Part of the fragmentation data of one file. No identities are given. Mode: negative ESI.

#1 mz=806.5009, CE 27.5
183.0113,28  311.1685,100  312.1717,8

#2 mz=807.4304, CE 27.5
59.0125,15  71.0126,11  87.0438,11  101.0232,10  113.0230,10  125.0237,24  131.0338,17  169.0126,12  209.1176,100  227.1273,17
230.0439,10  253.0913,16  293.2119,67  436.1856,11  445.2102,12  570.2524,10  807.4283,31

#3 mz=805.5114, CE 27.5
59.0125,3  71.0126,3  195.1385,9  223.1336,6  253.0928,15  275.2016,7  293.2123,100  294.2157,7

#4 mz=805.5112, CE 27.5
80.9639,6  121.1012,8  125.0962,5  185.1177,11  277.2173,13  291.1966,100  292.2001,7

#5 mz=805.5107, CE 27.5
111.0805,8  195.1385,6  277.2172,5  291.1966,100  292.2000,8

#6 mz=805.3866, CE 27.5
57.0332,15  59.0125,46  71.0126,48  72.9919,14  75.0075,38  85.0282,52  87.0077,14  89.0232,18  96.9588,37  99.0075,16
101.0232,24  113.0234,44  125.0235,35  129.0181,9  137.0235,12  138.0310,9  149.0234,13  169.0137,18  209.1180,14  303.0865,11
761.3801,14  805.3920,100

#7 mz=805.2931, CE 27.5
59.0125,100  71.0126,75  72.9919,8  85.0284,14  87.0075,9  89.0232,92  95.0126,7  101.0232,38  113.0234,30  119.0340,35
125.0235,7  149.0237,10  151.0027,14  166.0264,34  177.0186,50  179.0556,14  181.0499,37  192.0422,36  207.0657,30  225.0757,7
417.1547,16  607.2191,12

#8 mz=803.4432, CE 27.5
59.0125,33  61.9870,44  71.0126,64  75.0076,25  79.9561,47  80.9640,100  85.0283,35  87.0076,17  94.9797,24  96.9591,20
99.0078,19  113.0235,26  164.9859,20  171.1024,28  197.1176,24  207.1017,30  209.1182,77  211.1335,57  225.0077,33  225.1126,31
309.2061,29  771.4156,52

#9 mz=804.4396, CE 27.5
61.9870,100

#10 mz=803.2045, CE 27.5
79.9562,3  96.9589,100  165.0913,6  209.0815,24

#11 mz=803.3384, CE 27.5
79.9561,3  96.9589,100  209.0815,8

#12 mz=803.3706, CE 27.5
59.0125,100  71.0125,11  85.0283,5  101.0232,6  113.0233,4  161.0444,4  315.1809,12  357.1924,5

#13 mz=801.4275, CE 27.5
59.0125,32  61.9870,12  71.0125,36  72.9919,10  75.0075,36  83.0492,11  85.0281,33  87.0076,14  89.0231,10  95.0127,13
99.0073,27  113.0233,40  171.1019,12  197.1179,46  209.1179,86  211.1329,13  227.1291,16  291.1971,13  309.2074,24  769.4014,100
770.4006,17  801.4285,84

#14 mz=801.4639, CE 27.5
59.0127,6  61.9870,100  71.0714,7  78.9578,7  101.0233,4  107.1360,4  125.0230,5  169.0141,4  201.1130,14  209.1174,35
210.1230,4  227.1277,4  277.2170,33  278.2191,5  281.2465,5  289.1822,6  521.5995,4

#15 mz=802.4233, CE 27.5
61.9870,100

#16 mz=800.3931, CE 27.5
61.9870,100

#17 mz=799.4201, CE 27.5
71.0124,13  75.0074,20  78.9578,47  78.9846,6  79.9560,10  80.9639,77  94.9796,15  96.9683,10  106.9796,5  116.9271,8
148.9898,6  152.9947,8  164.9852,12  201.1125,28  209.1176,30  225.0067,25  241.0118,17  255.2323,23  277.2174,9  709.3848,40
781.4062,22  799.4201,100

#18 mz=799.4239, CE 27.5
71.0125,4  75.0074,7  78.9578,72  79.9561,5  80.9640,22  94.9796,5  96.9685,15  127.1121,5  152.9952,17  164.9850,5
201.1127,58  209.1178,56  223.0009,4  225.0071,9  227.1280,5  241.0116,42  255.2328,42  256.2367,4  259.0211,4  709.3843,9
781.4084,10  799.4239,100

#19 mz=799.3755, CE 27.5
59.0125,34  71.0125,33  73.0282,6  85.0284,7  87.0076,6  89.0232,18  101.0233,15  113.0230,10  125.0234,7  125.0961,11
134.0365,8  187.1487,8  209.1178,15  231.1385,20  383.2231,11  397.1353,7  401.2339,15  419.2412,7  551.2867,11  781.3654,100
782.3648,16  799.3766,24

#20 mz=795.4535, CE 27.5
59.0125,18  71.0125,23  72.9917,2  73.0279,2  75.0074,12  78.9578,13  83.0125,2  85.0282,15  87.0075,3  89.0230,9
95.0126,5  99.0076,14  101.0232,11  113.0232,10  119.0335,2  152.9950,5  157.0129,2  171.1015,2  211.1337,3  329.2335,4
465.2238,2  795.4542,100

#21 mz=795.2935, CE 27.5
57.0332,5  59.0125,37  71.0126,36  72.9919,7  73.0283,7  75.0075,35  83.0127,6  85.0282,33  87.0075,12  89.0233,9
95.0127,4  99.0078,12  101.0233,9  113.0234,27  125.0232,23  169.0138,7  173.0449,5  175.0245,5  177.0186,6  465.1046,4
751.3028,100  752.3063,21

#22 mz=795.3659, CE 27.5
60.9918,19  88.9868,100

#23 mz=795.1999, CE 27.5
59.0125,4  125.0234,19  137.0234,4  165.0184,3  169.0134,27  209.1178,5  241.0502,5  269.0455,55  270.0491,3  283.0614,7
284.0691,67  285.0724,4  299.0924,100  300.0958,6  443.1339,3  503.1569,15  643.2767,7

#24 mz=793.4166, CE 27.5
59.0125,10  63.9915,6  74.9007,5  78.9579,10  96.9593,7  105.0768,5  107.1456,7  125.0237,10  175.9001,5  201.1125,48
209.1176,77  211.1338,8  227.1288,22  235.0826,9  253.0930,43  293.2128,100  301.0370,6  309.2086,9  322.6986,7  378.2539,6
445.2072,7  793.4091,18

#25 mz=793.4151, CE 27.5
59.0125,12  71.0125,23  89.0232,5  101.0233,8  109.0647,4  151.0391,4  171.1017,26  199.0970,24  199.1329,4  201.1126,34
207.1020,16  225.1129,26  235.0819,6  253.0930,14  277.2171,100  278.2191,9  435.1856,5  461.2018,6  695.4006,5  721.4128,8
739.4278,5  757.4380,9

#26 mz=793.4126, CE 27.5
59.0126,9  71.0125,16  89.0235,4  101.0234,4  171.1018,13  199.0968,16  201.1129,15  207.1026,12  223.1331,9  225.1126,13
235.0817,10  253.0926,13  277.2172,100  278.2208,5  291.1974,12  695.3988,5  721.4143,5  739.4207,6  757.4357,7

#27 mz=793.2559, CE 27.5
59.0125,4  133.0649,100  134.0682,4  148.0520,28  163.0756,30

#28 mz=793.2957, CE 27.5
73.0282,4  99.9246,10  116.9274,100  116.9713,10  117.0182,5  117.9275,4

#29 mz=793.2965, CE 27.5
73.0282,4  99.9247,10  116.9275,100  116.9713,6  117.0182,7  117.9276,5

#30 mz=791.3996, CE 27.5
59.0125,16  71.0125,26  78.9577,34  101.0233,10  109.0647,20  125.0236,11  152.9948,11  163.1121,15  171.1019,20  207.1020,62
209.1180,77  211.1329,11  225.1128,36  227.1292,10  253.0924,34  275.2015,7  291.1967,100  292.2001,7  293.2128,60  294.2161,7
311.2240,13  461.2023,12

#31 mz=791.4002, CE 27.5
59.0126,5  61.9870,4  71.0127,10  78.9578,35  125.0235,7  152.9950,9  163.1121,4  171.1023,10  207.1017,5  209.1176,100
210.1211,4  211.1338,6  225.1131,5  227.1284,30  253.0925,14  291.1963,46  292.2003,6  293.2134,12  311.2238,4  329.2342,5
463.2122,4  705.3322,6

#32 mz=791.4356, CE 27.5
78.9577,12  109.0364,13  152.9948,20  184.2306,12  209.1176,100  277.2180,69  278.2207,13  279.1967,15  703.2532,13

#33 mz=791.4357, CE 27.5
59.0125,11  69.0702,9  71.0366,9  78.9577,100  79.0681,10  125.0227,17  137.0231,14  152.9945,51  171.1017,14  211.1334,35
293.2109,33  311.2220,11  343.2473,13  369.9259,9  465.2241,11  465.6660,10  479.2408,14  526.4590,10  535.9894,9

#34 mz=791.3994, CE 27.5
59.0123,4  71.0126,8  89.0237,4  94.8951,5  111.0806,9  116.9273,7  197.1174,19  209.1179,100  210.1207,6  211.1333,8
227.1281,28  235.0814,6  253.0926,21  291.1959,19  309.2074,81  310.2091,6  344.7039,4  501.3230,4  543.8370,6  739.2982,5
765.3870,5  791.3943,27

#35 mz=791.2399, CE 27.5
59.0125,18  71.0125,3  85.0283,4  113.0235,5  197.1539,11  225.1493,16  229.0511,5  243.1599,100  244.1631,6  285.0405,33
285.1709,47  461.0715,11

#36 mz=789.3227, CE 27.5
96.9589,100  209.1178,4  453.0926,4

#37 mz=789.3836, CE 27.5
59.0125,14  61.9870,13  69.9526,29  71.0126,40  78.9577,49  88.9869,26  96.9589,21  125.0236,12  152.9951,25  171.1017,34
207.1016,10  209.1178,100  211.1335,10  225.1128,11  227.1282,16  253.0925,28  289.1809,20  291.1967,22  307.1911,21  327.2166,14
771.4132,9  789.3779,9

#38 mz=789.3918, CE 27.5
59.0125,100  71.0126,17  73.0282,10  83.0124,3  85.0283,5  89.0231,4  96.9590,5  101.0232,15  113.0232,8  125.0237,9
150.0311,6  161.0446,11  165.0547,5  195.0662,5  331.1768,9  373.1867,7

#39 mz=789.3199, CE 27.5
59.0125,67  71.0126,15  73.0282,10  83.0127,5  85.0283,8  89.0232,4  101.0232,13  113.0233,9  125.0234,10  149.0236,7
150.0314,24  161.0448,7  165.0549,27  165.0912,18  195.0656,24  209.0814,100  210.0851,4  331.1777,4  359.1494,9  371.1338,12
417.2133,6  585.2375,4

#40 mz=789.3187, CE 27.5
59.0125,74  71.0125,15  73.0281,6  89.0231,6  101.0232,11  113.0235,7  125.0231,7  149.0235,6  150.0313,19  151.0383,7
161.0449,7  165.0549,17  165.0914,18  166.0582,6  195.0659,9  209.0814,100  331.1766,6  371.1345,11  373.1871,7  388.1478,6
536.2032,6  537.2035,10

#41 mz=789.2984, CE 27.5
59.0125,34  71.0125,26  85.0285,6  89.0232,36  101.0232,16  113.0234,15  119.0339,17  123.0077,5  125.0233,8  137.0235,14
151.0028,38  166.0264,92  167.0331,7  177.0189,6  179.0556,13  181.0499,100  387.1082,21  387.1477,9  399.1449,7  402.1317,10
417.1555,98  418.1586,10

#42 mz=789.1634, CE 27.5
58.0285,6  74.0236,6  84.0442,5  125.0234,100  126.0269,6  131.0369,9  132.0441,5  157.0759,9  158.0604,12  169.0134,76
175.0867,5  252.0909,5  261.0876,33  288.9656,4  313.0558,9  331.0671,25  439.0867,41  483.0785,30

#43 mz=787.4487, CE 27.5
59.0124,9  71.0126,26  78.9578,6  89.0232,6  96.9591,6  101.0231,6  113.0233,7  169.1223,8  171.1017,18  197.1178,26
199.1329,5  201.1122,6  209.1177,100  211.1335,7  225.1125,6  227.1284,10  235.0811,5  253.0924,14  291.1975,15  307.1916,6
309.2068,34  769.3991,8

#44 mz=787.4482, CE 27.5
59.0125,4  71.0125,4  83.0490,5  89.0232,3  96.9589,17  97.0647,5  101.0233,4  163.1120,4  171.1018,8  193.1227,6
209.1177,100  210.1208,5  225.1492,9  227.1282,11  235.0822,5  243.1599,4  253.0925,14  341.2331,65  342.2361,5

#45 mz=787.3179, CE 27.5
71.0124,3  96.9590,4  107.0127,5  123.0076,15  125.0234,19  139.0023,5  140.0106,6  151.0027,9  168.0057,10  169.0134,29
177.0397,4  211.0241,4  397.1154,4  635.3069,100  636.3095,16

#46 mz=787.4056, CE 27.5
59.0124,51  61.9870,27  71.0125,75  75.0074,38  78.9577,26  85.0282,42  99.0075,28  113.0231,54  125.0233,40  171.1014,32
183.1382,99  195.1388,30  207.1018,42  209.1185,100  223.1341,39  225.1127,43  227.1285,30  253.0924,34  295.2279,70  309.2073,28
755.4204,87  756.4186,31

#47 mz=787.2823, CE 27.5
59.0125,100  71.0126,44  73.0282,57  83.0126,18  85.0282,8  89.0232,12  101.0233,60  113.0233,19  125.0234,7  136.0155,12
143.0342,6  145.0286,7  149.0448,6  151.0391,13  161.0238,7  161.0447,13  162.0314,71  166.0263,12  177.0549,66  181.0501,14
387.1444,14  547.1970,10

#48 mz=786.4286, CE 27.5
61.9870,100

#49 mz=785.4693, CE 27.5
59.0126,16  78.9577,4  169.1228,8  197.1178,100  198.1211,7  209.1173,5  253.0933,6  277.2175,46  278.2216,4  433.2071,10

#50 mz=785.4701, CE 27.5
59.0125,21  61.9870,3  71.0690,4  169.1223,6  197.1177,74  209.1178,4  235.0818,5  253.0933,10  277.2174,100  278.2219,6
279.2323,4

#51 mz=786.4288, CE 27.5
61.9870,100

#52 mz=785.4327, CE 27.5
59.0125,6  71.0126,6  75.0075,8  85.0283,8  99.0077,4  113.0234,7  121.0285,100  122.0317,5  195.1381,3  197.1176,10
209.0450,65  209.1177,14  210.0482,5  223.1334,4  293.2124,9  313.0709,5  401.0876,10  753.4062,26  754.4089,6  785.4326,19

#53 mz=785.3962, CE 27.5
59.0125,37  71.0126,36  73.0281,5  85.0281,9  87.0077,9  89.0232,27  96.9589,22  101.0232,20  113.0233,14  119.0342,5
125.0232,10  179.0554,12  209.1176,14  221.0660,5  325.2526,8  343.2643,6  359.2572,6  369.2432,10  387.2542,19  397.1344,13
405.2647,42  785.3964,100

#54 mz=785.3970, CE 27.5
59.0125,39  71.0126,37  85.0282,10  87.0075,12  89.0232,29  101.0232,20  113.0233,14  119.0339,6  125.0237,10  169.1226,7
179.0558,9  197.1174,11  325.2530,7  343.2656,7  359.2589,9  369.2426,11  387.2545,22  397.1365,12  405.2643,48  406.2674,6
753.4086,8  785.3975,100

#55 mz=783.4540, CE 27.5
59.0126,9  69.9472,7  71.0126,3  183.1382,5  195.1400,6  209.1181,8  211.1335,100  212.1364,6  253.0926,16  275.2010,5
277.2164,5  293.2124,64  294.2155,4  447.2235,6

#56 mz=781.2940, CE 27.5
59.0125,22  94.0287,27  121.0286,22  122.0599,17  239.1183,16  285.0768,80  292.0859,20  301.1190,19  307.1087,39  319.1300,54
350.0889,18  351.0990,49  488.1855,26  520.2090,68  548.2042,16  569.2417,33  580.2295,46  613.2298,32  645.2561,100  677.2827,41
705.2766,27  737.3052,15

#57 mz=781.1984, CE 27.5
75.0075,17  81.0333,7  123.0805,4  125.0234,15  125.0598,6  165.0914,38  199.0399,4  209.0815,100  209.1172,7  210.0843,5
217.0503,4  227.0345,13  243.0298,3  571.1095,6  625.1559,9  781.2012,6

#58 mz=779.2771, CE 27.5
59.0125,15  125.0233,3  161.0599,5  165.0914,3  171.0446,4  175.0755,9  189.0550,18  203.0701,4  209.0816,14  230.0945,24
259.1338,100  260.1369,7  275.0928,5  303.1237,9  363.1447,6  371.1348,3

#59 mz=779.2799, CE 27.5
59.0126,65  121.0284,14  125.0233,12  136.0158,9  149.0235,11  150.0313,32  151.0395,11  161.0596,20  162.0676,9  165.0550,29
165.0914,32  190.0991,19  195.0658,23  209.0815,100  209.1175,9  222.0893,14  231.1386,37  233.0814,30  259.1340,85  303.1251,12
363.1446,26  371.1351,44

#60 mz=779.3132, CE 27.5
59.0125,9  113.0234,6  125.0232,4  133.0649,3  149.0596,4  207.0656,100  208.0693,4  485.2386,20  527.2495,8

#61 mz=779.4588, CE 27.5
59.0125,26  71.0125,5  78.9577,7  89.0234,3  101.0236,4  195.1380,9  205.1232,9  223.1335,97  224.1367,4  225.1126,5
235.0818,4  253.0925,10  255.2329,4  277.2172,100  278.2209,9  441.2122,4  459.2238,11

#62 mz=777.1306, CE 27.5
125.0234,53  161.0235,4  169.0134,100  170.0171,3  305.0666,5  457.0779,8

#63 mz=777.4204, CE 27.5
70.1036,12  71.0125,5  78.9576,5  85.0792,4  85.9961,4  96.9588,30  125.0239,5  201.1128,46  209.1179,85  210.1197,7
220.1748,4  227.1284,15  235.0813,11  253.0937,18  268.8546,4  277.2174,100  278.2209,15  437.1985,8  445.2089,7  481.6802,5
513.3062,4  777.4185,13

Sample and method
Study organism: Indigofera bungeana
Acquired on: Q Exactive
Title: Reference metabolome of Indigofera bungeana, several tissues, redundant spectra removed
